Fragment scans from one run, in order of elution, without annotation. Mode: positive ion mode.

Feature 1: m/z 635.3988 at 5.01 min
140.075|5%; 178.126|5%
223.132|5%; 235.163|4%
240.003|5%; 275.114|4%
300.236|5%; 363.170|4%
365.058|5%; 367.247|5%
412.813|4%; 451.217|6%
471.343|20%; 472.341|10%
501.041|4%; 577.395|5%
593.292|5%; 617.389|18%
618.359|5%; 618.396|6%
633.350|6%; 635.399|100%

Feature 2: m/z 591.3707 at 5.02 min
120.992|2%; 126.108|2%
133.069|2%; 221.075|2%
222.086|2%; 262.251|2%
278.103|2%; 285.139|2%
291.156|2%; 331.222|2%
334.162|2%; 368.137|2%
369.003|2%; 407.187|20%
408.193|3%; 515.353|2%
533.369|6%; 535.373|2%
573.358|42%; 574.360|9%
575.366|4%; 591.373|100%

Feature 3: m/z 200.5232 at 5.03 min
107.054|8%; 117.074|5%
118.077|4%; 131.054|4%
144.058|14%; 145.068|73%
145.106|15%; 146.072|8%
155.062|6%; 158.076|34%
173.098|100%; 174.100|9%
183.095|8%

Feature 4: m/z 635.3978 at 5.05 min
111.121|2%; 139.038|2%
192.994|2%; 212.999|2%
267.105|2%; 280.155|2%
295.205|3%; 307.178|2%
351.207|2%; 377.251|3%
391.049|3%; 393.149|2%
451.211|13%; 452.218|3%
455.671|3%; 475.076|3%
559.381|2%; 577.404|3%
617.307|3%; 617.386|36%
618.382|5%; 635.398|100%

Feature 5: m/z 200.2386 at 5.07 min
107.055|30%; 115.056|7%
117.073|19%; 123.084|5%
126.132|6%; 130.082|8%
131.049|7%; 132.060|11%
133.067|8%; 144.060|52%
144.090|6%; 145.068|100%
145.102|14%; 146.073|8%
155.062|34%; 155.090|6%
158.074|69%; 159.082|6%
171.081|5%; 173.099|69%
174.102|12%; 200.239|75%

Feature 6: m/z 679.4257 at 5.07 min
153.082|5%; 166.047|3%
173.000|4%; 184.036|5%
189.097|3%; 196.962|4%
203.059|3%; 213.126|4%
255.087|4%; 311.167|3%
311.211|3%; 495.237|5%
598.008|3%; 603.013|3%
622.004|3%; 661.410|11%
662.406|6%; 663.401|4%
679.423|100%

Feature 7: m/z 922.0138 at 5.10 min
118.977|6%; 129.058|5%
177.107|5%; 186.084|8%
212.119|6%; 215.149|5%
217.131|6%; 228.131|6%
273.916|6%; 296.056|5%
296.091|5%; 337.270|6%
351.020|5%; 376.040|5%
393.218|5%; 435.061|5%
470.200|5%; 483.221|6%
566.589|5%; 622.020|10%
751.370|5%; 922.013|100%

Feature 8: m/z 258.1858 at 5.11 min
159.070|25%; 160.074|4%
172.078|8%; 173.086|2%
186.094|1%; 258.185|100%

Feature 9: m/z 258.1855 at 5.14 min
98.111|1%; 105.075|2%
134.072|2%; 159.069|33%
160.075|4%; 172.078|15%
173.085|6%; 174.058|2%
174.090|1%; 181.119|1%
183.116|1%; 184.077|1%
186.089|3%; 200.116|1%
258.185|100%

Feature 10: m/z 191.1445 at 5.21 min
103.059|9%; 107.054|100%
108.057|12%; 121.069|34%
135.084|8%; 149.098|7%

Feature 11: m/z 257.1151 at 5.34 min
95.056|9%; 102.100|7%
103.060|7%; 107.087|9%
119.063|8%; 120.049|7%
121.034|100%; 121.071|6%
122.045|7%; 133.069|20%
147.084|22%; 149.062|83%
149.089|9%; 150.069|17%
161.099|8%; 167.073|16%
175.120|9%; 203.112|6%
217.039|6%; 217.120|13%
243.057|7%; 246.059|7%

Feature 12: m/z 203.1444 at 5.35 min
105.073|15%; 107.054|59%
108.052|9%; 115.059|9%
117.071|15%; 118.078|19%
129.076|9%; 130.068|8%
131.053|21%; 133.069|77%
134.075|14%; 144.061|51%
145.067|100%; 145.103|27%
146.074|21%; 155.061|20%
158.073|57%; 173.096|60%
174.102|17%; 175.121|9%
193.123|9%; 201.131|23%

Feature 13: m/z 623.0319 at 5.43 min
204.975|4%; 269.937|5%
287.948|5%; 289.942|6%
291.938|5%; 329.959|5%
331.953|10%; 333.951|6%
351.959|9%; 373.965|4%
393.971|19%; 413.976|16%
415.972|14%; 455.986|18%
457.984|5%; 475.993|21%
477.989|38%; 478.989|4%
540.005|90%; 541.006|10%
558.017|33%; 623.033|100%

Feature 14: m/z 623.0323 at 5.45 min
269.936|4%; 287.945|4%
289.942|7%; 331.954|11%
333.952|5%; 351.957|7%
353.956|5%; 373.966|5%
393.968|21%; 395.966|5%
413.975|13%; 415.972|12%
455.987|19%; 457.984|5%
475.994|21%; 477.988|42%
478.989|5%; 540.007|93%
541.011|12%; 558.017|32%
559.022|5%; 623.033|100%

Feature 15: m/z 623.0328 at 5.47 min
125.996|4%; 289.942|6%
290.928|4%; 331.954|9%
351.960|7%; 353.957|4%
393.970|17%; 413.975|14%
415.971|11%; 455.987|18%
457.983|4%; 475.993|18%
477.989|35%; 540.006|82%
541.007|8%; 558.016|25%
559.019|4%; 623.032|100%

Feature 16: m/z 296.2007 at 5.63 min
159.071|36%; 160.077|6%
168.083|14%; 172.078|7%
183.072|5%; 184.077|93%
185.085|100%; 186.090|17%
198.092|5%; 296.200|65%

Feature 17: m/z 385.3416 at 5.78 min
95.090|5%; 96.095|6%
111.097|5%; 115.964|5%
123.125|6%; 129.108|38%
130.090|100%; 138.137|5%
141.023|5%; 147.115|61%
157.017|7%; 186.093|7%
202.106|10%; 208.177|5%
217.988|5%; 366.368|5%
367.345|6%; 368.303|6%
383.301|6%; 385.340|26%

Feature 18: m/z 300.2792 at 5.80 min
96.094|7%; 99.085|6%
109.109|7%; 111.086|6%
111.119|6%; 119.049|7%
140.148|86%; 141.151|10%
159.070|7%; 172.077|12%
173.086|5%; 209.153|19%
235.165|19%; 238.255|7%
240.228|6%; 257.241|6%
275.185|6%; 282.324|6%
298.149|6%; 298.216|100%
298.303|13%; 298.350|8%

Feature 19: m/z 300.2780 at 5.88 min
107.091|3%; 133.106|4%
140.148|29%; 141.150|8%
159.069|5%; 172.081|15%
189.083|4%; 209.153|8%
228.109|4%; 235.167|9%
243.132|4%; 254.287|6%
265.168|5%; 275.192|5%
276.200|5%; 282.280|25%
282.317|10%; 283.276|11%
283.322|5%; 284.295|15%
298.215|100%; 298.337|5%

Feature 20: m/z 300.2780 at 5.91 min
140.145|25%; 159.071|12%
160.078|6%; 172.077|4%
200.111|3%; 235.168|5%
282.281|17%; 282.316|6%
283.277|4%; 284.294|3%
298.178|4%; 298.216|100%
298.312|8%

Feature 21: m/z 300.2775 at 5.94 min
121.107|5%; 140.146|64%
141.147|13%; 145.054|6%
159.071|21%; 172.078|12%
201.166|6%; 202.107|5%
209.152|23%; 261.181|6%
268.977|6%; 275.198|10%
275.245|7%; 280.296|7%
280.314|8%; 282.274|22%
283.278|10%; 283.320|7%
295.119|6%; 298.150|6%
298.217|100%; 298.312|6%

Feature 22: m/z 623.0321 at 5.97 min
269.939|5%; 287.947|6%
289.944|9%; 290.926|5%
291.940|5%; 331.953|14%
351.960|9%; 353.954|5%
373.964|5%; 391.972|5%
393.969|23%; 413.977|18%
415.972|14%; 455.986|24%
457.981|7%; 475.992|27%
477.989|41%; 478.991|5%
540.006|100%; 541.007|13%
558.016|38%; 623.031|88%

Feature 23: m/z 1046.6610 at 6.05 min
136.078|1%; 183.146|1%
184.074|1%; 207.113|1%
243.105|1%; 257.123|1%
337.156|1%; 341.223|1%
369.252|1%; 453.297|1%
455.318|1%; 522.349|1%
544.331|1%; 545.348|1%
567.361|1%; 752.481|2%
753.468|1%; 808.480|1%
809.508|1%; 908.573|1%
1046.661|100%

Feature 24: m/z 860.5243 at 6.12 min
282.146|14%; 296.195|35%
300.156|39%; 381.250|32%
398.237|14%; 413.239|84%
498.294|100%; 499.298|24%
509.307|37%; 544.339|12%
594.355|23%; 595.368|17%
601.522|15%; 611.360|17%
612.410|72%; 613.418|23%
626.348|21%; 711.397|34%
712.410|18%; 722.415|21%
825.517|39%; 826.524|11%

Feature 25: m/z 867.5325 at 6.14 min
296.197|19%; 300.155|27%
381.250|30%; 412.256|14%
413.238|53%; 414.241|13%
498.291|100%; 499.295|31%
509.308|16%; 523.324|25%
608.374|34%; 609.381|11%
612.408|77%; 613.411|25%
626.352|14%; 711.404|67%
712.406|25%; 736.437|15%
810.474|25%; 811.475|11%
839.535|39%; 840.539|17%

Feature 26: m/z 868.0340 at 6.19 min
286.139|26%; 296.198|38%
300.152|25%; 313.187|19%
381.247|45%; 399.223|52%
412.253|25%; 484.275|100%
485.279|31%; 498.296|55%
509.312|29%; 523.322|22%
608.373|35%; 612.410|72%
613.407|23%; 626.357|20%
711.405|78%; 712.402|21%
736.434|21%; 810.473|37%
839.542|36%; 840.545|26%

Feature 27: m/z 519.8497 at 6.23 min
118.127|18%; 129.106|11%
184.171|22%; 212.166|76%
213.170|10%; 214.120|10%
257.125|14%; 269.186|100%
270.190|17%; 271.141|17%
271.177|14%; 299.171|32%
328.196|11%; 340.259|29%
356.193|28%; 367.233|13%
368.253|51%; 369.256|11%
384.223|13%; 441.280|14%
453.305|19%; 469.277|11%

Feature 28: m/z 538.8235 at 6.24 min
212.166|1%; 289.155|2%
303.150|1%; 338.689|3%
352.193|3%; 361.198|2%
381.215|3%; 381.717|1%
395.724|2%; 404.731|1%
438.242|2%; 457.265|1%
466.270|3%; 466.768|1%
520.812|5%; 521.311|3%
529.817|23%; 530.320|16%
530.820|6%; 531.322|1%
536.611|4%; 538.823|100%

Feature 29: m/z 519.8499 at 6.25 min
118.127|18%; 129.106|15%
184.172|22%; 200.105|11%
212.167|79%; 214.121|11%
242.152|12%; 269.188|100%
270.192|12%; 271.142|18%
271.178|18%; 282.183|11%
299.172|32%; 328.199|11%
340.262|22%; 356.194|27%
367.236|13%; 368.256|39%
384.226|10%; 441.281|12%
453.307|14%; 469.280|9%

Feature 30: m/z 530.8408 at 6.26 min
118.125|36%; 119.133|6%
129.103|12%; 130.107|5%
184.171|48%; 185.132|6%
212.165|91%; 213.165|13%
231.207|17%; 242.155|6%
269.184|100%; 270.185|14%
271.175|5%; 282.190|5%
299.171|7%; 310.207|8%
340.253|22%; 368.250|27%
453.299|10%; 463.256|6%
528.122|6%; 529.311|6%

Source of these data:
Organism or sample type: Trachymyrmex septentrionalis
Acquired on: impact
Treatment: control (PBS)
Extract: dichloromethane-methanol 2:1
Project: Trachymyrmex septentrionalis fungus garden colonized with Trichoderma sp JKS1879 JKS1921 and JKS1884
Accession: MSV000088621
